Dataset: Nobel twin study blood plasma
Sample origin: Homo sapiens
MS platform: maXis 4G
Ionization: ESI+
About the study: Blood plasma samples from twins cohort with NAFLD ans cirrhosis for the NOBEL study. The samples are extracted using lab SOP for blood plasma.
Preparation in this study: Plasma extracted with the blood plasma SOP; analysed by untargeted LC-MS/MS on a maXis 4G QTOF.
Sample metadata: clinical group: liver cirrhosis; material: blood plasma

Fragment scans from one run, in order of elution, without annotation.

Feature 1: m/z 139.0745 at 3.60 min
139.0752=999, 121.0995=72
120.0812=103, 97.9909=74
81.0566=105, 80.9507=50
79.0194=63

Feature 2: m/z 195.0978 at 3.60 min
179.1113=581, 179.0678=115
178.9940=172, 178.0941=278
177.0520=237, 176.9956=311
172.9664=295, 170.1054=295
141.0923=295, 140.0181=360
139.0641=688, 138.0638=999
137.0935=336, 135.0403=729
133.0979=262, 132.0863=344
131.0031=180, 128.9917=328
119.0444=213, 113.9621=188
107.0851=254, 95.0837=434
80.9499=401

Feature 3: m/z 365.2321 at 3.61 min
365.2374=674, 362.9708=148
348.2249=124, 347.2237=999
329.2127=402, 328.1307=108
312.2138=111, 309.0387=127
301.2057=130, 289.0643=103
287.2142=143, 281.1958=130
277.1079=137, 251.1825=135
243.1782=190, 239.1760=100
227.1482=151, 221.1263=100
211.1069=111, 210.1018=106
204.1039=124, 181.1029=122
171.0826=166, 167.0867=164
161.0972=98, 159.0778=161
149.1332=103, 135.0860=98

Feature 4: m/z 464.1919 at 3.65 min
464.1929=827, 462.0008=21
461.2619=31, 453.7322=23
446.9488=21, 420.1962=22
405.2808=36, 355.2233=25
319.0402=23, 290.1592=54
289.2894=34, 289.1599=177
288.1594=999, 245.0807=22
239.1183=24, 211.0620=20
204.0718=41, 203.2270=27
203.0696=457, 188.0455=47
187.0407=24, 175.0755=22
161.0571=36, 160.0551=55
151.1025=22, 137.0580=71
115.0487=20

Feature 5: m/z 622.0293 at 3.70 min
622.0322=999, 620.4503=16
619.2009=16, 618.6553=19
558.0126=36, 540.0058=83
477.9760=19, 475.9888=18
457.9854=16, 445.9645=15
416.9720=17, 413.9763=20
393.9624=31, 368.9400=15
349.9689=28, 332.9417=19
331.9506=42, 287.9464=15
267.9382=16, 248.9804=17
248.9196=32, 247.9294=40
245.9373=19, 232.9229=41
228.9110=41, 212.9152=19
204.9732=19, 185.0132=22

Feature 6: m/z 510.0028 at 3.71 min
508.3134=259, 507.3100=999
494.1886=179, 466.2046=161
414.1430=70, 392.1655=97
389.0211=68, 360.1400=111
344.1384=78, 337.1693=78
336.9026=88, 334.9738=97
328.8201=66, 317.1867=70
313.1175=102, 307.9935=86
296.0882=72, 264.0249=66
258.1304=107, 258.0048=66
257.1205=72, 237.1058=84
198.1194=96, 192.9520=70
137.0217=97, 132.9859=84
104.1053=66, 80.9471=70

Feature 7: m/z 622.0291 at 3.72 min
622.0310=999, 620.4269=56
593.6849=21, 563.0052=19
558.0222=22, 541.0174=26
540.0214=45, 538.3885=19
519.0223=17, 518.6540=22
477.9975=45, 477.7284=19
446.2208=18, 415.9803=32
385.1205=17, 351.9661=32
333.9489=23, 304.0141=23
291.9371=23, 290.9339=30
254.9256=18, 247.9314=21
243.9396=24, 227.9268=30
226.9118=17, 223.9361=31
204.9766=21, 170.0822=19

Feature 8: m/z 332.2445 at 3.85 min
332.2433=999, 321.0185=49
317.0837=46, 315.1613=36
312.1286=40, 294.9399=41
291.1212=43, 288.0462=41
283.0929=51, 265.0729=33
257.0175=59, 255.1575=73
255.0873=45, 230.1426=31
219.9876=48, 204.9388=51
195.0319=35, 193.0592=38
189.0210=36, 188.0710=42
153.1283=55, 144.0812=36
136.1166=38, 128.9875=41
127.0757=40, 123.1121=33
114.9540=38, 85.0285=180

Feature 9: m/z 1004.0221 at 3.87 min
999.4741=131, 982.9004=192
947.0223=139, 946.0175=173
945.0110=214, 943.9985=999
816.0231=154, 794.0037=154
793.0888=165, 710.8849=188
693.4086=139, 682.0213=143
678.9707=139, 676.6171=150
670.9494=120, 615.0284=150
579.0858=143, 513.1246=135
482.0616=229, 387.0250=203
340.1796=192, 327.1728=146
322.9737=124, 284.2499=195
269.1133=135, 216.1122=150
168.1037=135, 80.9465=161

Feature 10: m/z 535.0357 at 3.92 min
535.0344=999, 533.0366=85
349.9753=55, 348.9745=242
346.9753=63, 320.0036=48
312.9549=40, 304.9866=50
303.9875=43, 302.9886=384
301.9817=89, 300.9888=107
293.9592=114, 272.9787=84
260.9679=39, 258.9738=46
252.1108=37, 242.9851=48
240.0762=44, 229.9845=43
201.9628=51, 188.0760=157
183.9507=283, 171.9722=52
151.0098=51, 144.0845=47
142.0670=62, 103.9376=39

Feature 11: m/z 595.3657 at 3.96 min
595.3740=999, 592.4493=66
592.3264=91, 590.9838=73
582.2096=66, 581.2667=62
565.8942=79, 562.5707=85
553.9599=75, 523.7901=129
514.4763=77, 511.1502=85
449.0528=83, 431.1481=58
431.1216=58, 397.7848=68
390.7913=58, 389.0546=124
374.9798=68, 336.7609=58
325.2135=62, 279.0087=62
255.1075=81, 253.0774=58
248.8385=58, 185.1414=137
184.0696=137, 80.9458=79

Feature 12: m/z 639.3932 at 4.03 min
639.3870=999, 637.3794=135
623.2026=65, 596.9561=78
582.3841=63, 564.1431=72
555.9989=61, 548.5507=88
545.0971=76, 498.0860=76
455.2513=68, 439.1742=61
345.0157=76, 334.7960=61
305.1024=66, 277.9389=78
270.1922=127, 264.9469=80
239.1091=102, 234.1361=76
229.0598=59, 196.9194=76
194.9874=84, 160.9472=68
154.0688=76, 134.0884=70
131.0031=119, 83.0212=98

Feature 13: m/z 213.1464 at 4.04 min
213.1430=999, 205.0273=257
204.0332=192, 202.0359=140
198.0383=113, 193.0153=170
192.9397=126, 167.1260=183
167.1022=100, 164.0278=92
157.0940=83, 152.8387=122
142.9358=144, 131.9283=201
127.0722=148, 126.9446=214
125.9862=449, 125.9566=87
116.9694=118, 115.0750=170
84.9591=336, 82.0258=196

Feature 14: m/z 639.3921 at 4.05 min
639.3969=999, 637.3829=133
621.3294=125, 582.2405=84
579.0341=82, 551.0591=95
531.4992=84, 521.1664=95
508.2661=117, 475.2651=95
472.1764=87, 347.1497=82
345.8043=98, 330.9444=87
328.9626=131, 322.1010=120
294.9331=79, 289.1888=79
249.0346=95, 234.0280=93
213.0913=103, 212.7839=82
184.0720=98, 183.1214=90
175.1174=122, 166.1551=98
157.1042=101, 124.9988=106

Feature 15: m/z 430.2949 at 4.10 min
430.2980=999, 412.2856=600
379.6853=135, 373.1148=178
337.2518=208, 320.2429=115
314.1619=158, 313.1523=274
283.2071=139, 269.1947=152
269.1050=122, 245.8063=135
244.8532=135, 231.1736=195
229.1571=208, 223.1458=129
220.9798=115, 217.1614=152
212.1481=115, 211.1486=274
199.1882=158, 183.9269=115
177.1259=132, 163.1141=119
151.1106=162, 147.1153=135
139.0047=145, 133.1053=158

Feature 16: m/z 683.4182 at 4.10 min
683.4168=999, 680.3036=152
623.1027=81, 619.2371=81
531.1852=85, 511.0602=90
478.9380=93, 470.9872=100
468.8318=102, 428.0779=97
392.8725=95, 389.1388=81
384.1593=81, 338.2600=95
327.1718=104, 326.7722=85
320.2935=90, 310.7243=81
299.1380=166, 254.7903=107
253.0977=90, 237.1073=88
205.0967=112, 187.9093=95
171.1408=119, 161.1340=90
148.0007=135, 84.0801=85

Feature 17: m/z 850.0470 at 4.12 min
850.0512=198, 810.0247=87
809.0038=270, 807.9980=999
807.9404=174, 746.4003=61
675.9319=60, 665.0850=73
660.0697=58, 651.6161=61
647.9461=67, 610.0466=56
534.9547=56, 494.1016=102
471.9648=140, 466.9958=85
432.9319=67, 431.9633=75
417.2316=56, 393.0253=84
355.1873=65, 319.9321=109
299.9276=128, 280.9680=61
195.0767=80, 183.1435=61
171.9953=58, 153.8187=60

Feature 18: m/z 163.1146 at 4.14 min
163.1122=999, 145.0673=273
139.9786=252, 137.0591=188
128.0871=141, 127.0950=235
119.0898=162, 117.0533=115
107.0469=230, 102.0391=120
101.0357=299, 83.0804=162
79.0191=132

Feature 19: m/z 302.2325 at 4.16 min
302.2347=999, 288.0182=167
284.1209=140, 280.0424=119
279.0746=99, 272.1157=157
271.2036=109, 262.9156=95
254.1974=92, 245.8671=130
243.1606=95, 242.1759=112
241.0981=92, 238.2647=130
233.0042=116, 226.1027=85
213.0167=85, 206.0850=164
175.0288=123, 174.0867=136
173.0265=95, 151.1166=95
149.0609=89, 130.9105=89
126.9794=106, 123.0867=126
111.0809=140, 85.0275=355

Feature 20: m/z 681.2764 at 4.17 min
649.2559=158, 613.2276=77
577.5381=77, 565.4587=77
521.9410=89, 430.1406=81
429.1656=619, 428.1709=79
329.1421=87, 323.0183=87
300.1411=210, 299.1413=999
299.0983=158, 286.1302=139
276.9637=96, 275.0517=75
271.1384=75, 269.1630=91
267.9691=77, 265.0147=108
226.1092=81, 225.1040=143
223.1364=77, 223.0590=83
212.0686=89, 196.1125=96
180.1013=77, 144.0665=87

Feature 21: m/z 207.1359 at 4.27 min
207.1366=999, 191.0661=78
188.0240=90, 185.0102=66
180.0817=78, 180.0607=51
179.0714=169, 174.9781=99
131.0776=60, 131.0006=162
129.0895=72, 103.0764=93
80.9455=114

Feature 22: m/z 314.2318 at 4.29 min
314.2345=999, 297.9674=179
296.1318=129, 295.1681=133
287.1392=125, 280.0921=150
271.1239=158, 256.1555=133
255.1440=125, 255.1013=166
241.1385=146, 222.1130=137
220.2534=200, 214.0871=270
212.1114=171, 196.9765=121
195.1159=212, 191.0231=133
189.0173=137, 176.9456=137
174.0910=308, 172.0839=142
148.0827=129, 146.0874=216
135.9644=133, 114.0616=191
85.0281=670, 83.0818=150

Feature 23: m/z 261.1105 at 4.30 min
261.1132=999, 257.0449=59
243.0934=111, 231.1286=71
219.9058=130, 217.0840=142
190.9900=138, 188.0660=111
186.8761=115, 151.0750=265
147.1151=154, 146.0676=154
145.0658=154, 118.0673=115
99.0632=154, 80.9453=115

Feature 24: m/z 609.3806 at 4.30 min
609.3839=999, 607.3730=83
592.3213=81, 590.3088=81
557.2418=76, 511.1718=57
500.1931=56, 499.1988=69
485.2569=56, 448.9168=57
427.1826=61, 397.1633=62
390.1161=62, 355.1315=62
354.7916=57, 346.0704=96
342.8844=64, 327.1017=56
303.1685=489, 294.9865=59
216.0845=56, 181.1073=59
180.1005=360, 145.1019=96
136.0737=61, 124.0760=69
86.0942=78, 84.0791=76

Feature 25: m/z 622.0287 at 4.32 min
622.0291=999, 620.2186=29
601.3530=24, 558.0192=24
553.5562=29, 540.0151=129
522.1661=25, 513.1363=27
477.9894=36, 475.9940=70
412.2951=25, 398.9316=23
391.9727=25, 373.0193=23
349.9621=36, 311.9496=23
309.9374=36, 290.9258=32
289.9401=46, 274.9305=33
270.0014=22, 267.9345=22
248.9133=44, 245.9362=32
242.9259=26, 227.9250=26
212.9163=28, 158.0411=25

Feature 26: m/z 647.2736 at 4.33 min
630.2619=138, 621.8708=124
610.3457=108, 592.7164=118
583.2244=118, 572.2573=134
559.0521=147, 558.3107=128
556.2582=180, 556.0922=124
555.2463=396, 554.2461=999
537.2322=154, 536.2238=298
534.2364=121, 529.0113=138
518.2321=124, 501.2079=118
465.2061=115, 452.2987=154
423.1917=111, 365.2801=180
265.1945=115, 255.1102=239
253.1002=141, 184.0718=124
175.0239=108, 103.0776=134

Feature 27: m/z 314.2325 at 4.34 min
314.2354=999, 312.1621=35
296.8853=33, 295.2424=34
293.1172=34, 288.1134=50
277.0824=34, 256.1687=57
255.1607=267, 250.7778=37
242.8837=38, 239.0882=48
230.1269=43, 217.0996=63
213.1169=58, 212.2007=48
203.1802=41, 199.0301=43
171.1389=30, 157.0450=81
153.1260=65, 149.0569=37
145.1134=38, 144.1031=33
141.0674=35, 134.0486=48
86.0318=38, 85.0287=282

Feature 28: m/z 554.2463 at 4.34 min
554.2487=999, 538.2853=349
538.2280=147, 536.2462=360
529.9312=136, 527.9749=173
519.5309=165, 518.9841=147
500.2185=154, 498.7342=136
493.7754=132, 451.4933=132
413.4745=162, 395.2579=143
377.2249=143, 352.1483=136
295.1268=136, 291.0207=143
260.9977=169, 259.0146=158
249.9724=132, 244.9575=147
217.0523=136, 184.0719=158
145.1021=147, 132.9874=154
126.0226=136, 108.0880=129

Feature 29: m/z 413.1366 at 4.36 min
413.1417=187, 358.2274=91
333.2203=73, 331.2208=78
323.1420=82, 320.9744=93
318.8847=71, 318.2664=71
315.0301=120, 264.9807=80
254.1956=256, 253.1959=140
233.0947=82, 211.1190=113
197.1357=91, 190.8860=78
188.1516=67, 187.1468=82
164.1133=87, 160.9494=160
160.1238=122, 159.1160=98
148.0883=89, 147.1175=67
144.9316=89, 143.0227=93
142.9375=999, 142.0460=85

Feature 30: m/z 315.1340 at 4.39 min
315.1349=999, 313.1636=24
300.1087=40, 297.1284=107
288.1443=27, 287.1439=83
287.1134=33, 282.0961=28
269.1339=51, 256.1121=34
255.1588=50, 255.1104=32
249.2707=24, 232.9929=21
227.1178=90, 217.1364=24
215.1184=35, 212.0950=43
202.0833=31, 200.1093=27
198.0875=31, 192.0817=28
191.0795=83, 180.0828=27
162.0868=26, 161.0695=39
136.0739=26, 85.0279=81

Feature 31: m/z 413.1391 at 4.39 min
413.1418=433, 411.2706=227
411.2232=210, 395.1086=165
392.0897=178, 338.2367=178
315.0201=147, 306.2371=196
299.1490=210, 282.0612=134
280.0973=187, 272.2122=147
271.2042=116, 265.0783=143
263.1998=134, 238.0568=183
234.9665=125, 219.8895=165
217.0437=152, 203.1697=165
201.0450=156, 198.1105=161
189.0761=156, 173.9474=143
171.1140=165, 167.1051=178
142.9382=999, 133.0621=138

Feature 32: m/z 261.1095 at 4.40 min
261.1111=999, 254.9360=81
254.1974=71, 245.1209=37
224.8738=69, 219.0442=45
216.1376=59, 204.9770=65
203.9769=81, 193.0902=55
176.9813=108, 151.0230=73
132.1011=67, 130.9989=95
101.9416=65, 98.9754=53

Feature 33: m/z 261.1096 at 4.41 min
261.1111=999, 256.0592=112
249.1648=62, 245.1596=109
237.9707=94, 228.9097=82
228.0840=74, 227.0389=65
219.0169=82, 183.0580=94
176.9828=44, 146.1033=80
140.9803=112, 121.0613=115
96.9600=35, 79.0188=106

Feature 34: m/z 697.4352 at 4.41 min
697.4328=999, 596.8679=59
565.1664=71, 560.0917=61
550.9422=77, 502.9257=61
486.2879=77, 446.8012=61
441.1934=67, 421.0562=69
412.7598=57, 311.1177=133
309.2590=81, 307.2192=61
301.1599=73, 259.8951=83
259.0889=83, 257.1581=133
256.1210=81, 238.0816=65
229.1679=121, 214.1105=59
202.1686=65, 186.8745=79
169.0929=57, 166.0913=75
163.1490=63, 156.0749=85

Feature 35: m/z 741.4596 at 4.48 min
741.4661=999, 739.4515=89
725.8678=74, 688.2293=74
661.2581=67, 641.5182=87
624.3283=79, 620.8580=69
579.0479=64, 556.5422=119
552.2491=92, 548.9435=79
503.7161=64, 485.1684=112
481.1961=72, 451.2547=79
433.9621=69, 420.7805=87
417.0074=149, 393.1389=69
348.9309=87, 337.1925=89
331.1206=102, 312.9379=84
243.0784=67, 236.9480=72
212.0740=124, 82.9433=72

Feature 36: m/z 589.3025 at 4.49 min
589.3044=999, 587.2864=126
571.0244=76, 570.5181=78
540.2511=69, 528.4653=75
504.0339=73, 472.8763=76
466.2243=212, 465.2253=185
464.2151=190, 462.1992=133
453.0551=80, 435.2874=82
429.2311=84, 406.2170=84
379.6647=73, 347.1984=165
346.1901=254, 333.1770=215
326.2271=87, 316.1656=73
315.1598=78, 253.1342=96
247.0505=85, 230.1109=66
184.0743=172, 140.0826=80

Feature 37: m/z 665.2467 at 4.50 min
663.3619=169, 657.8186=218
624.0659=222, 521.1689=152
485.1317=156, 449.1978=206
442.2545=164, 436.9337=197
410.9896=193, 353.0355=152
341.7867=189, 333.1082=966
316.1353=629, 315.1300=999
315.1002=567, 300.1222=201
292.9933=152, 261.0464=247
256.1105=152, 241.1019=317
233.0934=621, 218.0768=214
188.0716=152, 187.0841=259
180.0740=189, 129.1013=292
128.9195=156, 101.0240=144

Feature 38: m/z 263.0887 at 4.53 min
263.0900=999, 247.0632=46
237.0826=66, 232.1220=101
222.8097=91, 204.0699=86
177.0306=76, 176.8824=71
176.1130=81, 173.0974=86
155.0274=74, 153.0813=104
153.0238=84, 142.0156=117
139.1100=84, 118.0656=104
80.9482=74

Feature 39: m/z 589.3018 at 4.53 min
589.3057=999, 500.2767=100
466.2454=248, 465.2196=606
464.2185=517, 421.2332=207
418.2048=145, 407.2130=97
406.2169=490, 392.2014=145
388.1533=105, 375.2906=108
374.2875=159, 348.2057=358
346.1934=380, 334.1824=137
333.1819=374, 302.1663=137
299.1407=215, 297.1124=199
285.0734=159, 284.2231=102
262.9849=113, 262.1418=97
199.1249=100, 197.1058=105
184.0726=156, 141.0663=97

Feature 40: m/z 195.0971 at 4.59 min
195.0949=999, 191.0031=366
172.9790=97, 171.0213=284
155.1088=252, 153.0127=203
138.0220=293, 135.0402=544
135.0075=268, 131.9721=276
123.0435=236, 121.0616=309
115.9579=268, 113.9378=130
98.9877=374, 79.0521=236

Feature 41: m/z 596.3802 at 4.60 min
594.3223=202, 593.3311=164
582.3211=79, 579.2571=65
438.2106=63, 425.9969=65
421.0678=85, 415.1505=63
405.1516=67, 372.0989=63
335.2019=65, 303.1529=85
299.1373=142, 282.9710=68
255.1207=74, 205.0900=218
204.0859=999, 186.0793=284
184.0718=623, 167.0585=72
155.0650=67, 144.0625=153
138.0583=83, 127.0407=63
126.0512=81, 125.0043=70
104.1074=281, 85.0993=90

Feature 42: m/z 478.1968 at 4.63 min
478.1914=999, 463.3048=144
463.2342=129, 459.0697=125
450.2069=369, 424.1483=147
423.0368=159, 404.1570=122
378.0946=125, 376.1696=125
348.2104=144, 346.1735=159
327.2614=129, 301.1602=122
283.1147=133, 275.0936=192
258.9150=125, 251.1176=122
241.1369=151, 237.1491=118
234.0818=184, 229.1980=122
228.0598=118, 189.1230=155
147.1158=155, 127.0859=140
123.1191=166, 107.0881=118

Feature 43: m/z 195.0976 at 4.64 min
195.0980=999, 172.1117=64
161.1321=151, 153.0455=170
151.0105=96, 135.0426=137
130.9805=119, 122.1050=170
98.0625=174

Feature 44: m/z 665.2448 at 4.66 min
662.4700=777, 611.1180=533
579.1840=422, 547.2387=533
480.2587=511, 467.9572=444
461.1560=899, 444.0687=422
411.9737=621, 334.1357=588
333.1273=843, 330.1083=511
329.1202=422, 316.1382=577
316.1050=688, 315.1373=999
274.8843=500, 252.8425=400
225.0980=444, 221.0859=621
215.0879=433, 213.1322=444
197.0875=466, 189.0675=455
188.0836=988, 164.9185=544
159.0904=444, 136.0399=477

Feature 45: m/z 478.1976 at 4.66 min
478.1974=999, 476.1028=84
461.1735=78, 450.2193=115
405.2062=82, 380.1775=80
370.0821=80, 363.1908=75
358.1549=69, 344.1689=75
328.1367=78, 323.0608=73
318.9839=104, 318.1648=75
300.2081=71, 298.1169=100
268.7702=75, 247.9061=67
240.0848=104, 239.0701=78
233.1232=109, 224.1274=95
211.0563=73, 201.1722=95
163.0267=78, 159.1019=67
129.1012=75, 118.0637=89

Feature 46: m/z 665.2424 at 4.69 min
604.5230=507, 559.1605=656
528.2156=537, 511.2474=716
511.2284=701, 466.8250=507
451.3837=552, 443.1447=820
442.1861=522, 421.2103=567
395.0475=552, 383.1558=537
348.8550=507, 333.1044=999
317.9805=626, 315.1305=641
315.0927=671, 307.1237=507
258.9657=507, 247.9909=507
214.0759=745, 200.0880=611
199.0860=656, 197.1398=611
189.1021=507, 188.0724=895
184.0734=671, 124.0742=581

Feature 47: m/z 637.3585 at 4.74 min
637.3584=893, 613.1115=74
598.4016=92, 598.2597=79
514.2502=74, 513.2017=85
465.3362=74, 463.3170=200
463.2548=74, 462.3289=216
461.3234=999, 455.1768=81
443.2321=99, 407.1769=85
403.2224=122, 387.3132=112
385.0469=85, 371.1711=97
362.1026=81, 351.0694=83
322.2576=79, 320.1717=92
281.2371=106, 227.1140=90
197.1697=133, 143.0872=130
120.0765=112, 83.0620=83

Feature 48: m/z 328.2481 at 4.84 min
328.2503=999, 324.1072=18
302.9551=28, 298.9208=17
294.1761=19, 288.8857=19
287.2195=17, 269.1819=51
264.1199=16, 261.1571=20
256.1772=17, 241.0799=10
225.0406=19, 223.1769=11
215.1065=21, 213.8424=16
191.1016=9, 150.1347=17
144.0997=31, 140.0820=23
125.1384=26, 121.1020=40
86.0275=20, 85.0282=440
83.0847=24

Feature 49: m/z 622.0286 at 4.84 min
622.0306=999, 558.0247=34
540.0040=75, 477.9907=28
455.9846=51, 432.3125=154
415.3005=64, 414.3008=272
413.9763=53, 393.9703=41
351.9569=59, 349.9588=32
339.2803=29, 329.9602=36
321.2549=29, 292.9292=36
287.9486=26, 271.9311=31
248.9889=24, 247.9326=29
245.9406=69, 229.9189=52
227.9237=37, 201.1605=27
194.9771=25, 185.9518=29
184.0708=23, 175.1465=27

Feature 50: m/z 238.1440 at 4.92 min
238.1449=999, 232.9834=27
180.9863=41, 179.1236=96
178.1222=934, 174.9098=24
169.9884=32, 163.0971=23
161.9853=23, 151.0406=44
148.0724=30, 136.1104=37
127.1617=48, 123.0781=20
122.0933=30, 121.0659=22
109.0638=54, 95.0768=30
80.9505=34

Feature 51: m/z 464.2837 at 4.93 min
464.2856=999, 435.1921=56
429.3204=63, 382.2119=56
340.2760=74, 339.2655=91
321.2543=128, 319.0986=62
274.1091=67, 273.9536=90
260.0905=104, 255.2178=76
253.1464=60, 215.1850=90
211.1407=90, 208.0577=125
201.1613=106, 189.1303=62
180.1096=56, 171.1311=64
164.1200=71, 163.1494=57
159.0309=64, 152.1238=67
151.0821=76, 147.1134=66
135.1165=78, 126.0200=209
